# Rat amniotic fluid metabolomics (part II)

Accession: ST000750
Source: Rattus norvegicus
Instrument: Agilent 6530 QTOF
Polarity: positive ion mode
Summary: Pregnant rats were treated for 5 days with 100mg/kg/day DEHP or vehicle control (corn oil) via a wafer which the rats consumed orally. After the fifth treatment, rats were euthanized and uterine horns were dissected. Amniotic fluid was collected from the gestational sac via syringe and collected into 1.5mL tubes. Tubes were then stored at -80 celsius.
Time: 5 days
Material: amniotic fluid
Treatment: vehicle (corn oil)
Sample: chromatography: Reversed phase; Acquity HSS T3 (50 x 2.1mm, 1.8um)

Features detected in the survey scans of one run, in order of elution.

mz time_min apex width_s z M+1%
795.540 22.60 2.4e3 3 - -
563.548 22.60 2.0e3 3 - -
595.377 22.60 2.0e3 9 - -
639.414 22.60 1.9e3 4 - -
205.633 22.60 6.4e3 3 - -
598.389 22.60 3.9e3 3 1 44
382.212 22.60 3.7e3 5 - -
161.608 22.60 3.7e3 6 - -
327.335 22.60 3.5e3 5 - -
227.144 22.60 3.0e3 17 - -
519.331 22.60 2.1e3 4 - -
319.230 22.60 2.1e3 3 - -
556.342 22.60 1.9e3 4 - -
381.214 22.61 8.5e3 4 - -
403.284 22.61 6.0e3 7 - -
333.246 22.61 4.8e3 2 - -
146.958 22.61 3.0e3 28 - -
369.231 22.61 3.0e3 3 - -
169.991 22.61 2.8e3 8 - -
198.129 22.61 2.1e3 2 - -
662.606 22.61 2.1e3 4 - -
320.238 22.62 3.8e3 6 - -
369.349 22.62 2.9e3 10 1 37
392.292 22.62 2.8e3 2 - -
359.258 22.62 2.7e3 6 - -
401.281 22.64 2.5e3 4 - -
668.621 22.64 2.2e3 3 - -
608.327 22.65 9.0e3 3 - -
290.648 22.65 8.9e3 3 - -
311.165 22.65 7.3e3 2 - -
104.107 22.65 6.3e3 2 - -
323.639 22.65 5.9e3 2 - -
454.805 22.65 5.8e3 3 2 62
447.798 22.65 5.7e3 2 2 57
422.297 22.65 5.4e3 2 - -
614.342 22.65 4.4e3 3 - -
291.647 22.65 4.1e3 3 - -
504.309 22.65 9.3e3 3 - -
638.608 22.65 5.2e3 4 1 48
676.426 22.65 3.6e3 2 - -
552.336 22.65 3.1e3 2 - -
553.332 22.65 2.0e3 5 - -
730.460 22.65 2.0e3 4 - -
424.760 22.66 8.0e3 3 2 73
890.558 22.66 4.5e3 3 1 66
505.320 22.66 2.4e3 4 - -
666.436 22.66 2.3e3 4 - -
410.193 22.66 2.2e3 4 - -
143.058 22.66 1.9e3 3 - -
550.629 22.67 9.5e3 4 1 43
628.874 22.67 6.4e3 2 2 84
425.167 22.67 4.0e3 3 - -
690.464 22.67 3.8e3 3 - -
478.180 22.67 3.4e3 2 - -
162.107 22.67 3.0e3 5 - -
429.309 22.67 2.8e3 13 - -
517.367 22.67 2.6e3 4 - -
664.622 22.67 2.5e3 4 - -
129.046 22.67 2.3e3 4 - -
463.327 22.67 2.1e3 7 - -
622.404 22.67 2.1e3 5 - -
95.085 22.67 2.0e3 3 - -
639.406 22.67 1.9e3 11 - -
703.465 22.67 1.8e3 4 - -
311.235 22.68 7.3e3 3 - -
365.267 22.68 7.0e3 6 - -
424.171 22.68 6.9e3 3 - -
433.781 22.68 6.2e3 3 - -
561.404 22.68 3.9e3 6 1 46
130.053 22.68 3.8e3 4 - -
521.360 22.68 3.2e3 3 - -
123.045 22.68 2.9e3 3 - -
514.355 22.68 2.9e3 2 - -
110.035 22.68 2.4e3 3 - -
467.120 22.68 2.3e3 3 - -
347.269 22.68 2.2e3 3 - -
147.109 22.68 2.1e3 14 - -
136.062 22.68 2.0e3 14 - -
411.195 22.68 1.9e3 3 - -
357.746 22.68 1.9e3 4 - -
723.477 22.69 6.1e3 3 - -
350.238 22.69 5.7e3 4 2 36
359.168 22.69 5.7e3 3 - -
395.260 22.69 3.9e3 4 - -
144.065 22.69 3.6e3 2 - -
400.174 22.69 2.8e3 3 - -
221.149 22.69 2.3e3 9 - -
669.427 22.69 2.2e3 4 1 67
713.433 22.69 2.1e3 3 - -
551.349 22.69 2.0e3 10 - -
712.412 22.69 2.0e3 3 - -
694.446 22.69 1.9e3 5 - -
137.062 22.69 1.8e3 4 - -
198.126 22.70 7.0e3 3 - -
327.226 22.70 4.6e3 3 - -
347.191 22.70 2.8e3 2 - -
545.394 22.70 2.5e3 3 - -
515.351 22.70 2.4e3 4 1 53
559.384 22.70 2.0e3 14 - -
443.312 22.70 2.0e3 5 - -
